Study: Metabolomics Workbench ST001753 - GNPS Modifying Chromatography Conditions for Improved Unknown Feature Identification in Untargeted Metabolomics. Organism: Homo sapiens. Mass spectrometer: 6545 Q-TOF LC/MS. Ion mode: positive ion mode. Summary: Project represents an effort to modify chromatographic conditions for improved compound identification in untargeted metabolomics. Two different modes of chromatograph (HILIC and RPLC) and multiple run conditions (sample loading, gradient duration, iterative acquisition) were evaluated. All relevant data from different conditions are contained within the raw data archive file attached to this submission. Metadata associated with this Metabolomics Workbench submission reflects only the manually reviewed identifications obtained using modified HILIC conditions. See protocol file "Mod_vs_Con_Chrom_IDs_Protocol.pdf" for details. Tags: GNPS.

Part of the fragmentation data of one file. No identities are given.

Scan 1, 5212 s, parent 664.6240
57.069  2; 95.048  2; 111.113  2; 184.073  11; 243.205  2; 253.124  2; 309.277  26; 311.294  27; 382.189  2; 664.622  100

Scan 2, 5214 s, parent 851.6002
184.072  100; 185.074  17; 668.547  5; 793.490  2; 832.590  3; 833.522  2; 833.587  96; 834.587  11; 851.597  17

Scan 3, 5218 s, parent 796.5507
86.097  4; 146.981  6; 184.072  34; 305.979  3; 613.477  11; 737.471  40; 738.477  5; 778.573  16; 779.580  2; 796.545  100

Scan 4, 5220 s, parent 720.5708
184.072  100; 185.075  19; 720.563  15

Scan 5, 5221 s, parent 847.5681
86.097  6; 184.073  21; 663.491  2; 664.498  11; 665.512  5; 787.484  1; 788.490  27; 789.500  13; 830.567  18; 847.564  100

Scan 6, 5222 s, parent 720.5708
86.097  3; 184.072  100; 185.076  20

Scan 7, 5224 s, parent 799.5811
104.107  2; 184.073  100; 185.075  12; 781.553  12; 782.564  5

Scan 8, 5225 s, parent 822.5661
86.098  2; 146.981  1; 184.072  60; 185.074  3; 639.492  6; 639.546  1; 763.485  15; 764.487  2; 804.552  8; 822.561  100

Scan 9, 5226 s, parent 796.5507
86.097  6; 184.072  95; 613.479  11; 737.471  29; 738.469  7; 778.569  32; 779.578  3; 796.548  100

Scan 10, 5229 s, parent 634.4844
81.068  2; 86.095  5; 91.094  2; 104.107  59; 184.072  61; 185.076  2; 451.414  2; 557.403  3; 616.468  10; 634.480  100

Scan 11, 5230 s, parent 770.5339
146.981  9; 184.072  16; 264.265  7; 314.082  5; 587.463  15; 711.455  21; 712.223  4; 761.919  8; 762.418  4; 770.530  100

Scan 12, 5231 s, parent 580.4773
86.095  2; 104.107  100; 184.071  7; 279.230  3; 544.479  4; 562.488  4

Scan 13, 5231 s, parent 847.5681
86.096  6; 146.980  1; 184.072  10; 664.499  11; 665.510  4; 787.490  2; 788.490  24; 789.500  10; 830.565  11; 847.566  100

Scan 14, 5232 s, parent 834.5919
86.096  13; 184.072  100; 651.510  4; 774.512  3; 775.503  14; 776.484  2; 816.588  73; 817.590  13; 834.585  71

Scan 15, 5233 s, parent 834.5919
86.095  8; 184.020  2; 184.073  100; 675.521  2; 775.503  6; 802.530  2; 816.588  73; 817.483  3; 817.595  7; 834.587  49

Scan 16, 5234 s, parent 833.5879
81.033  15; 184.073  73; 650.517  14; 723.550  5; 773.507  7; 774.505  41; 775.491  9; 794.586  8; 816.590  48; 833.579  100

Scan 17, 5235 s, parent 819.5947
86.097  27; 157.080  7; 184.072  100; 185.072  18; 636.466  10; 722.951  6; 760.475  16; 785.597  18; 786.586  9; 801.592  15

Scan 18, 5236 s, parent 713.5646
59.061  12; 184.073  100; 262.243  3; 454.293  7; 500.490  5; 518.491  3; 552.445  5; 683.523  5

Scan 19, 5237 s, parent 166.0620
59.073  16; 71.074  27; 80.973  3; 86.097  100; 166.058  5

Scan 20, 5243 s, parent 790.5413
44.050  10; 184.072  29; 267.208  12; 341.302  11; 365.246  12; 649.515  100; 650.517  14; 723.541  32; 772.519  12; 790.532  29

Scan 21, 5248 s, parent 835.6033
86.096  4; 184.072  100; 185.074  11; 652.490  4; 776.493  3; 801.981  2; 817.591  59; 818.588  11

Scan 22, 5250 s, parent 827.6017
184.073  76; 185.076  11; 809.587  100; 810.590  7

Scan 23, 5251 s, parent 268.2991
43.055  21; 44.050  14; 55.055  65; 57.070  78; 69.070  61; 71.085  20; 83.085  56; 85.101  22; 97.101  20; 268.297  100

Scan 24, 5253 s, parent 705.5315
86.096  2; 184.072  100; 185.076  21; 186.077  5; 705.525  37

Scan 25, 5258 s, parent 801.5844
86.096  4; 104.107  5; 146.981  3; 184.072  100; 185.075  15; 618.450  5; 742.449  13; 755.469  2; 784.581  10; 801.580  99

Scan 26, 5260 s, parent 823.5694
86.097  3; 125.000  2; 184.072  100; 185.076  14; 764.489  3; 805.580  2; 806.567  11; 823.564  80

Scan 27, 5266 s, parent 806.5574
59.073  27; 184.073  100; 222.088  24; 341.126  22; 438.221  13; 537.342  25; 621.436  11; 650.437  20; 661.463  19; 806.555  24

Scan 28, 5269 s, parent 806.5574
59.073  37; 184.073  100; 222.086  6; 310.174  6; 341.122  12; 537.342  25; 550.347  5; 621.434  11; 650.440  15; 806.554  26

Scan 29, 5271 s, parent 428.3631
57.071  4; 69.069  6; 109.102  4; 164.082  25; 165.091  100; 166.094  17; 191.106  3; 203.105  5; 205.120  7; 428.364  81

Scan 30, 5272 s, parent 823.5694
86.095  5; 184.072  97; 227.125  7; 640.497  15; 763.486  12; 763.532  5; 764.485  34; 796.549  11; 797.539  9; 823.563  100

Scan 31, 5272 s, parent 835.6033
86.096  5; 104.108  4; 184.072  100; 185.076  14; 776.512  11; 804.551  10; 817.593  28; 818.600  32; 826.509  3; 835.599  84

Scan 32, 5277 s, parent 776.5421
86.096  6; 146.981  6; 184.072  100; 185.076  14; 571.468  2; 593.451  10; 717.444  17; 718.448  3

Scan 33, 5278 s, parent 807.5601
184.072  100; 185.075  12; 222.089  2; 661.465  12; 662.469  45; 663.475  5; 707.469  3; 790.564  2; 807.557  6

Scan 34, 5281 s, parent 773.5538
184.072  100; 185.076  16; 773.550  76

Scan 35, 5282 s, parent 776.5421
83.086  5; 86.096  14; 104.108  5; 146.981  18; 184.072  100; 185.075  15; 593.454  44; 594.454  7; 717.445  62; 718.447  4

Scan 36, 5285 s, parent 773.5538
74.097  3; 81.070  2; 86.096  6; 123.115  2; 184.073  100; 185.073  13; 383.260  8; 392.291  4; 659.903  3; 773.549  61

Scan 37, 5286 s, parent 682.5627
99.043  5; 236.235  6; 264.267  100; 265.271  8; 282.280  8; 502.495  27; 503.501  6; 504.509  6; 520.506  6; 682.560  91

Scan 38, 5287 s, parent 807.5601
59.073  21; 125.000  6; 184.072  100; 185.074  14; 186.077  6; 222.085  5; 355.129  4; 538.342  4; 649.522  5; 807.564  42

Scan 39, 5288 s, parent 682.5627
224.237  7; 247.241  7; 253.138  6; 264.266  93; 344.187  6; 490.499  8; 491.500  8; 502.495  45; 520.500  9; 682.558  100

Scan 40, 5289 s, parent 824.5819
129.101  3; 184.072  100; 185.077  6; 383.253  3; 641.563  3; 764.555  4; 765.555  4; 806.597  3; 808.576  4; 824.584  70

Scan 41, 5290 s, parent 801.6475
86.096  3; 184.072  100; 185.076  7; 619.465  3; 743.462  3; 801.649  25

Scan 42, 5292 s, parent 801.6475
86.096  5; 118.124  3; 124.999  3; 146.981  10; 184.072  100; 185.075  4; 487.440  3; 619.470  21; 743.458  40; 801.644  34

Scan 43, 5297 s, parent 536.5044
250.252  13; 251.253  4; 256.265  3; 262.251  100; 263.259  5; 264.268  4; 280.262  19; 488.480  4; 500.478  7; 518.490  18

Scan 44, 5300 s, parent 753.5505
86.096  4; 146.981  3; 184.072  100; 570.456  4; 694.450  8

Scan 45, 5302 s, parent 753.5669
86.096  4; 184.072  100; 185.077  3; 570.458  2; 694.448  3

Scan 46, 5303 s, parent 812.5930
184.072  100; 186.070  2; 415.126  8; 780.555  16; 781.477  5; 794.605  36; 795.608  18; 812.589  8

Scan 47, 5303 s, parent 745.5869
184.072  100; 184.521  10; 576.437  33; 745.588  69

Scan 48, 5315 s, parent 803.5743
86.097  5; 146.981  2; 184.073  100; 620.470  3; 744.466  5

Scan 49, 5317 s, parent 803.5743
124.999  3; 184.072  100; 620.472  3; 744.464  2

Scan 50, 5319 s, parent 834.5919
43.054  8; 86.095  23; 184.073  100; 651.537  12; 652.518  16; 770.448  9; 775.485  24; 775.536  17; 776.527  16; 816.592  20

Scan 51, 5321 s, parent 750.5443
67.054  11; 163.015  13; 170.105  12; 184.072  61; 257.224  13; 359.258  59; 392.290  20; 609.488  100; 610.492  17; 750.553  56

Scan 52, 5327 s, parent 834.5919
184.071  59; 345.314  92; 775.547  11; 776.476  12; 816.592  40; 817.599  32; 830.582  5; 834.597  100

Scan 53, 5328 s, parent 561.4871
109.103  70; 109.128  4; 123.114  34; 123.130  12; 135.108  34; 171.118  100; 357.278  91; 543.468  57

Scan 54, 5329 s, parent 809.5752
58.065  16; 184.071  100; 185.074  18; 419.251  10; 478.332  32; 524.309  9; 544.208  15; 650.909  13; 674.902  14; 809.580  42

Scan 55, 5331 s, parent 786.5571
184.074  100; 185.076  50; 188.079  58; 188.106  8; 426.048  10; 477.301  19; 743.449  24; 744.451  9; 768.569  4; 780.551  26

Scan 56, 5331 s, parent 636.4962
60.082  7; 104.106  50; 184.073  62; 236.231  7; 250.249  25; 264.271  7; 618.479  23; 618.571  4; 618.617  6; 636.496  100

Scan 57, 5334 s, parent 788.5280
55.053  7; 69.034  5; 95.085  7; 124.998  6; 184.072  37; 203.176  5; 647.347  6; 647.502  100; 648.498  12; 788.539  19

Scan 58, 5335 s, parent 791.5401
86.098  7; 146.980  11; 184.073  45; 313.262  7; 500.305  4; 580.238  3; 608.474  10; 732.461  35; 733.455  4; 791.537  100

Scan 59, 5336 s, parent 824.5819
137.133  6; 183.065  12; 184.071  100; 184.111  9; 479.324  13; 526.334  16; 765.502  12; 792.602  2; 824.578  67

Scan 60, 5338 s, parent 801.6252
86.097  8; 184.071  100; 457.807  22; 742.501  41
